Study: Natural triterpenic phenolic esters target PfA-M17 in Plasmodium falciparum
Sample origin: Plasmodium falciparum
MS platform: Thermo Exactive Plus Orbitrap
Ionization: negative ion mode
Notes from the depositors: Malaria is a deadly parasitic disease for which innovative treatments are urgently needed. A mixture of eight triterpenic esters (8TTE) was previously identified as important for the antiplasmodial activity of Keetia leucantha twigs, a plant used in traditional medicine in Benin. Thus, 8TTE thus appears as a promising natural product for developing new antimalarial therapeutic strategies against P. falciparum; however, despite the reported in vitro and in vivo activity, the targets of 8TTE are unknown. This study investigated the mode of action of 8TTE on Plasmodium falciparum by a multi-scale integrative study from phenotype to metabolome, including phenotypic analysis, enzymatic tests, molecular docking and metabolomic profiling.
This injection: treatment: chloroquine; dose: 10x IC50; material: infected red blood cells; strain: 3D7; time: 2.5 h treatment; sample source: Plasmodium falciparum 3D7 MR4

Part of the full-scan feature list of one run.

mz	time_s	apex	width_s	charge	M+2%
421.159	85	8.5e5	10	1	6
328.127	85	5.2e5	9	1	-
313.127	85	4.4e5	6	1	-
104.035	86	8.7e5	4	-	-
215.032	86	9.8e5	16	1	33
294.118	87	1.4e6	9	-	-
281.030	87	8.3e5	14	1	-
297.121	87	7.0e5	6	1	-
458.180	87	6.6e5	9	-	-
387.143	88	4.2e5	6	1	-
323.076	89	1.9e6	14	-	-
88.040	89	1.2e6	6	-	-
113.024	89	8.4e5	7	-	-
272.089	89	7.8e5	15	-	-
114.055	89	3.8e6	6	-	-
425.144	89	7.3e5	14	1	-
217.118	91	8.5e5	6	1	-
116.928	91	4.5e5	7	-	-
400.091	91	4.7e5	15	-	-
161.045	92	1.0e6	5	-	-
154.061	92	5.9e5	15	-	-
222.014	95	1.6e6	8	-	-
324.081	95	1.1e6	11	1	-
116.071	95	3.8e6	2	-	-
296.134	98	3.2e6	6	1	2
299.136	99	2.1e6	7	1	1
376.151	99	6.3e5	7	1	5
279.071	99	6.1e5	7	-	-
255.131	100	2.4e6	6	1	-
117.074	100	1.4e6	7	1	-
214.048	100	5.1e5	9	1	6
128.071	101	9.5e5	2	-	-
280.077	101	7.4e5	9	1	-
211.000	102	1.1e6	11	1	-
271.021	102	8.2e5	12	1	-
156.990	103	1.8e6	21	-	-
96.969	104	6.1e5	22	-	-
210.074	105	1.1e6	8	1	-
497.185	107	8.7e5	8	1	3
187.108	108	4.4e5	7	1	-
156.990	111	1.9e6	3	-	-
173.092	112	1.0e6	8	1	-
116.928	112	9.0e5	21	-	-
96.969	112	6.6e5	6	-	-
174.956	112	5.8e5	33	-	-
223.019	113	3.0e6	31	-	-
156.990	113	2.0e6	4	-	-
87.045	114	4.5e6	3	-	-
116.928	114	9.7e5	2	-	-
168.066	115	2.1e6	8	1	1
305.022	116	9.6e5	18	1	-
148.043	117	1.5e6	2	1	-
201.025	117	5.2e5	50	1	-
174.956	122	6.2e5	7	-	-
319.075	123	1.6e6	5	1	8
297.093	123	7.1e5	5	1	10
246.020	123	5.9e5	8	1	5
116.928	123	1.2e6	5	-	-
312.049	123	7.9e5	10	1	4
244.129	125	4.9e5	9	1	-
116.928	126	1.2e6	5	-	-
87.045	128	4.6e6	6	-	-
96.969	128	7.0e5	11	-	-
149.046	129	5.2e5	5	-	-
96.969	133	7.2e5	7	-	-
116.928	134	1.3e6	4	-	-
132.012	137	7.4e5	2	1	4
116.928	138	1.3e6	3	-	-
214.015	138	5.1e5	3	1	5
253.085	139	1.4e6	5	1	5
409.098	141	1.0e6	23	-	-
96.969	141	7.5e5	6	-	-
388.119	142	6.7e5	24	-	-
87.045	142	4.7e6	2	-	-
96.969	145	7.0e5	3	-	-
217.002	146	1.4e6	49	-	-
130.087	147	1.1e6	2	-	-
96.969	147	7.3e5	4	-	-
212.089	147	4.5e5	2	-	-
116.928	148	1.4e6	22	-	-
87.045	149	4.7e6	4	-	-
174.956	149	5.3e5	4	-	-
131.090	150	2.7e6	2	-	-
294.092	150	6.9e5	17	-	-
226.074	150	6.9e5	2	-	-
228.063	151	5.6e5	3	-	-
310.149	151	4.4e5	8	-	-
365.165	151	4.3e5	10	1	-
96.969	153	7.2e5	5	-	-
261.181	153	1.6e6	6	1	-
228.063	153	6.1e5	11	-	-
500.234	153	4.4e5	8	1	5
188.045	153	4.4e5	19	1	32
237.090	154	1.3e6	6	-	-
226.074	154	1.0e6	3	1	-
299.136	154	4.4e5	7	1	-
87.045	154	4.3e6	6	-	-
436.239	154	4.8e5	6	1	-
174.956	159	6.3e5	9	-	-
150.041	159	5.2e5	3	-	-
87.045	160	4.0e6	3	-	-
174.956	160	7.2e5	2	-	-
333.048	163	8.6e5	6	1	2
116.928	163	1.2e6	6	-	-
150.041	163	1.1e6	6	1	-
237.090	163	1.0e6	19	-	-
174.956	163	7.3e5	2	-	-
96.969	163	7.0e5	9	-	-
436.239	165	4.3e5	5	1	-
226.074	166	1.2e6	5	1	1
261.181	166	2.9e6	5	1	1
231.134	167	6.5e5	3	1	-
311.160	169	2.5e6	7	1	1
333.142	169	2.2e6	9	1	1
383.121	170	3.2e6	6	1	2
361.139	170	2.7e6	6	1	2
156.990	170	4.4e5	2	-	-
399.095	170	4.3e5	6	1	6
276.053	171	7.1e5	9	1	3
278.042	171	4.1e5	9	1	-
116.928	171	1.6e6	6	-	-
262.068	173	2.1e6	9	1	-
203.066	173	1.3e6	9	1	2
135.031	174	1.6e6	2	-	-
217.033	177	1.1e6	2	1	-
316.104	178	5.9e5	6	1	-
92.025	180	4.8e5	7	1	-
189.051	180	4.5e6	10	1	1
217.033	180	1.9e6	9	1	1
293.051	180	7.5e5	6	1	-
87.045	182	3.9e6	4	-	-
87.045	183	4.3e6	4	-	-
116.928	183	1.6e6	4	-	-
96.969	183	7.0e5	10	-	-
217.082	184	5.1e5	9	1	-
116.928	186	1.6e6	5	-	-
253.085	186	1.4e6	8	1	5
156.990	186	7.7e5	25	-	-
233.077	186	6.7e5	9	1	2
201.025	188	5.5e5	18	-	-
87.045	189	4.5e6	7	-	-
223.019	189	9.8e5	22	1	2
155.001	189	7.0e5	27	1	5
260.088	189	5.2e5	9	1	-
217.002	191	1.8e6	24	1	2
134.047	191	1.1e6	6	1	-
246.072	191	7.9e5	10	1	-
87.045	192	4.3e6	3	1	-
219.061	192	1.6e6	11	1	2
130.087	193	9.7e5	5	-	-
128.035	194	1.4e6	2	-	-
375.151	194	5.9e5	13	1	-
116.928	195	1.5e6	13	-	-
250.030	195	5.3e5	5	1	-
160.935	195	4.7e5	19	-	-
228.048	196	2.2e6	7	1	1
168.027	196	1.1e6	5	-	-
102.056	196	6.5e5	4	-	-
337.062	197	6.9e5	13	1	-
174.956	199	6.1e5	41	-	-
130.087	199	4.9e5	6	-	-
146.057	199	9.2e5	8	-	-
146.094	200	6.0e5	3	-	-
331.053	200	5.2e5	22	-	-
484.114	200	4.2e5	11	-	-
102.056	200	1.5e6	3	-	-
316.083	202	9.8e5	22	1	2
146.040	202	1.0e6	11	-	-
146.093	202	5.4e5	2	-	-
146.063	202	5.4e5	5	1	-
146.042	203	2.9e6	4	-	-
141.016	203	1.2e6	3	-	-
244.021	203	8.9e5	10	-	-
146.040	203	5.7e5	6	-	-
146.062	203	5.5e5	2	1	-
129.038	203	1.0e6	2	-	-
146.058	203	9.1e5	7	-	-
146.093	204	1.3e6	7	-	-
373.208	205	1.8e6	9	1	2
145.996	206	9.2e5	3	1	-
102.056	206	3.1e6	6	1	-
244.021	206	9.5e5	16	-	-
145.794	206	6.9e5	9	-	-
245.970	207	7.2e5	17	-	-
96.969	207	4.3e5	9	-	-
229.082	208	7.4e5	3	-	-
87.045	208	4.7e6	5	-	-
87.045	210	3.9e6	4	-	-
146.042	212	3.9e6	4	-	-
146.094	212	1.0e6	6	1	-
146.032	212	1.0e6	4	-	-
116.928	213	1.3e6	14	-	-
87.045	214	3.6e6	3	-	-
87.045	215	3.8e6	6	-	-
168.027	218	7.6e5	5	-	-
243.097	219	3.3e6	10	1	1
398.116	219	6.2e5	10	1	-
87.045	220	3.6e6	3	-	-
174.956	220	5.5e5	2	-	-
228.048	221	1.9e6	15	1	2
168.027	221	8.2e5	10	1	-
87.045	222	3.7e6	3	-	-
174.956	222	5.2e5	2	-	-
141.016	222	3.2e6	9	-	-
141.016	226	4.0e6	5	-	-
87.045	226	3.9e6	6	-	-
132.030	226	9.6e5	2	-	-
155.001	227	6.6e5	16	-	-
141.016	228	4.2e6	3	-	-
174.956	228	5.1e5	6	-	-
223.019	228	4.4e5	6	1	-
217.002	228	1.6e6	16	-	-
201.025	228	4.7e5	12	1	16
116.928	229	1.1e6	4	-	-
96.969	229	5.4e5	13	-	-
141.016	230	4.2e6	4	1	1
87.045	230	4.0e6	9	1	-
174.956	230	5.2e5	4	-	-
301.064	231	5.0e5	7	1	-
88.040	232	1.7e6	3	-	-
116.928	233	1.4e6	7	-	-
114.019	233	5.1e5	4	-	-
115.003	234	2.4e6	5	-	-
214.032	234	1.9e6	16	-	-
354.150	234	3.3e6	9	1	61
88.040	236	4.0e6	4	-	-
137.040	236	3.5e6	3	-	-
88.040	237	3.9e6	2	-	-
115.003	239	3.3e6	5	-	-
265.067	239	1.4e6	5	-	-
250.092	239	7.0e5	12	1	-
382.172	240	1.8e6	7	1	2
132.071	240	4.8e5	6	-	-
442.067	240	4.5e5	18	1	3
132.027	241	1.6e6	10	-	-
115.003	242	3.9e6	5	1	1
292.059	242	7.4e5	13	1	-
114.019	242	1.4e6	16	1	1
265.067	243	1.9e6	6	-	-
288.052	243	6.1e5	18	-	-
230.006	243	4.3e5	5	-	-
87.045	244	3.8e6	5	1	6
115.003	244	4.0e6	3	-	-
174.956	244	4.5e5	5	-	-
132.032	245	2.3e6	5	1	-
132.032	245	1.5e6	2	1	-
171.040	245	8.2e5	5	-	-
189.051	245	6.8e5	6	-	-
137.040	246	4.2e6	2	-	-
131.988	246	4.4e5	4	1	-
115.003	247	3.1e6	5	-	-
214.032	247	1.2e6	2	-	-
171.040	247	9.9e5	2	-	-
137.040	248	3.8e6	5	-	-
115.003	248	3.6e6	4	-	-
87.045	248	3.5e6	6	-	-
322.088	249	4.7e5	13	1	-
134.034	250	6.3e5	6	-	-
174.956	252	4.7e5	4	-	-
141.016	252	2.9e6	9	-	-
214.032	252	1.7e6	15	-	-
146.045	252	1.7e6	6	-	-
189.051	252	1.5e6	7	1	1
87.045	253	3.8e6	6	-	-
171.040	253	2.1e6	12	1	1
137.040	255	9.5e5	5	-	-
146.045	256	1.8e6	7	-	-
141.016	257	3.5e6	4	-	-
219.076	258	4.7e5	7	1	-
87.045	259	3.8e6	10	-	-
141.016	260	3.9e6	2	-	-
116.928	260	8.9e5	21	-	-
219.061	260	5.4e5	16	1	-
146.045	261	1.7e6	9	-	-
246.072	261	4.4e6	14	1	1
228.062	262	1.4e6	14	1	2
341.145	262	7.9e5	7	1	-
96.969	263	5.6e5	20	-	-
87.045	263	4.0e6	7	-	-
268.054	263	4.9e5	12	1	-
141.016	266	4.7e6	10	-	-
116.928	266	8.5e5	14	-	-
146.045	267	1.4e6	3	-	-
318.173	268	2.7e6	22	1	31
378.194	268	9.5e5	21	1	31
303.093	268	6.9e5	16	1	2
87.045	270	4.1e6	7	-	-
87.045	274	4.0e6	3	-	-
87.045	276	4.1e6	4	-	-
360.115	276	1.5e6	19	1	-
155.001	276	7.8e5	39	1	-
96.969	276	7.3e5	8	-	-
96.969	283	7.4e5	6	-	-
87.045	285	4.2e6	9	-	-
474.157	286	4.2e5	16	1	2
132.030	286	1.2e6	3	-	-
96.969	287	7.7e5	4	-	-
116.928	288	7.7e5	4	-	-
233.077	288	1.1e6	16	1	2
260.088	289	4.6e5	20	-	-
203.067	291	4.4e5	18	-	-
87.045	293	4.3e6	5	-	-
116.928	293	7.7e5	13	-	-
87.045	297	4.3e6	4	-	-
155.001	297	7.8e5	31	-	-
87.045	300	4.1e6	4	-	-
217.002	302	2.6e6	115	-	-
201.025	302	7.3e5	115	1	-
354.150	303	1.5e6	22	-	-
356.147	303	9.3e5	20	-	-
223.019	303	6.6e5	62	1	-
174.956	305	4.7e5	17	-	-
418.831	305	4.6e5	111	-	-
333.058	306	1.7e6	11	1	2
231.098	306	4.1e5	11	-	-
258.037	309	1.6e6	5	-	-
165.040	309	8.0e5	6	1	-
290.098	310	2.0e6	13	1	1
272.088	312	2.5e6	14	1	1
192.033	313	1.2e6	7	1	4
258.037	315	2.3e6	11	1	-
323.014	316	7.2e5	11	1	-
197.054	321	1.3e6	3	1	-
437.068	321	8.1e5	5	1	3
425.079	322	2.1e6	6	1	8
353.039	322	4.3e5	7	1	-
391.108	322	4.5e6	5	1	3
277.053	322	3.0e6	8	1	-
135.029	322	1.6e6	2	-	-
413.090	322	1.4e6	5	1	3
135.029	324	1.9e6	2	1	-
475.123	324	1.0e6	5	1	4
141.016	326	4.2e6	2	-	-
274.103	326	5.6e5	7	1	-
135.029	326	1.4e6	4	-	-
176.056	329	1.1e6	6	1	1
272.053	329	6.7e5	13	1	-
174.956	330	4.8e5	23	-	-
354.150	330	5.8e5	36	1	62
247.092	332	4.6e6	6	1	1
269.074	332	4.7e5	6	1	-
232.974	333	9.8e5	35	-	-
267.071	334	1.5e6	4	-	-
155.001	335	7.2e5	20	-	-
116.928	335	7.0e5	17	-	-
267.071	339	2.7e6	9	1	-
223.019	343	7.0e5	42	-	-
158.118	344	4.5e5	104	-	-
116.928	345	6.7e5	6	-	-
155.001	350	7.2e5	13	-	-
116.928	350	6.5e5	5	-	-
249.977	357	6.2e5	156	-	-
232.974	358	1.6e6	64	-	-
547.119	360	1.3e6	37	1	4
155.001	364	7.9e5	59	-	-
164.071	364	2.1e6	3	-	-
246.074	371	2.3e6	11	1	-
351.131	372	8.5e5	7	1	1
147.044	372	8.1e5	5	1	-
329.149	372	7.9e5	7	1	2
260.058	372	6.2e5	9	1	5
176.056	373	6.6e5	27	-	-
245.042	374	1.1e6	10	1	-
141.016	374	3.2e6	4	-	-
87.045	377	3.4e6	3	-	-
141.016	377	3.6e6	3	-	-
247.092	377	3.1e6	27	-	-
96.969	377	5.2e5	6	-	-
87.045	381	3.6e6	3	-	-
141.016	382	3.7e6	3	-	-
96.969	382	5.2e5	8	-	-
87.045	384	3.8e6	6	-	-
267.072	384	1.6e6	7	1	-
141.016	385	4.0e6	4	-	-
211.000	385	6.4e5	20	-	-
141.016	394	4.2e6	12	-	-
87.045	396	3.9e6	3	-	-
87.045	397	4.2e6	6	-	-
141.016	397	4.2e6	11	-	-
87.045	400	4.1e6	3	-	-
304.114	403	1.7e6	15	1	1
467.033	403	1.3e6	11	1	-
96.969	403	5.9e5	16	-	-
87.045	404	4.2e6	3	-	-
96.969	406	9.8e5	2	-	-
87.045	407	4.3e6	4	-	-
96.969	408	1.7e6	2	-	-
141.016	409	4.1e6	6	-	-
158.118	411	8.2e5	42	1	-
140.976	411	7.8e5	3	-	-
160.935	413	4.9e5	20	-	-
178.972	414	2.4e6	8	1	2
206.085	414	2.0e6	4	1	5
174.946	414	8.5e5	5	-	-
139.980	414	4.7e5	4	-	-
156.990	414	4.1e5	38	-	-
304.061	414	5.1e5	5	1	5
216.927	415	1.7e6	6	-	-
196.894	416	8.8e5	3	-	-
122.965	416	6.7e5	5	-	-
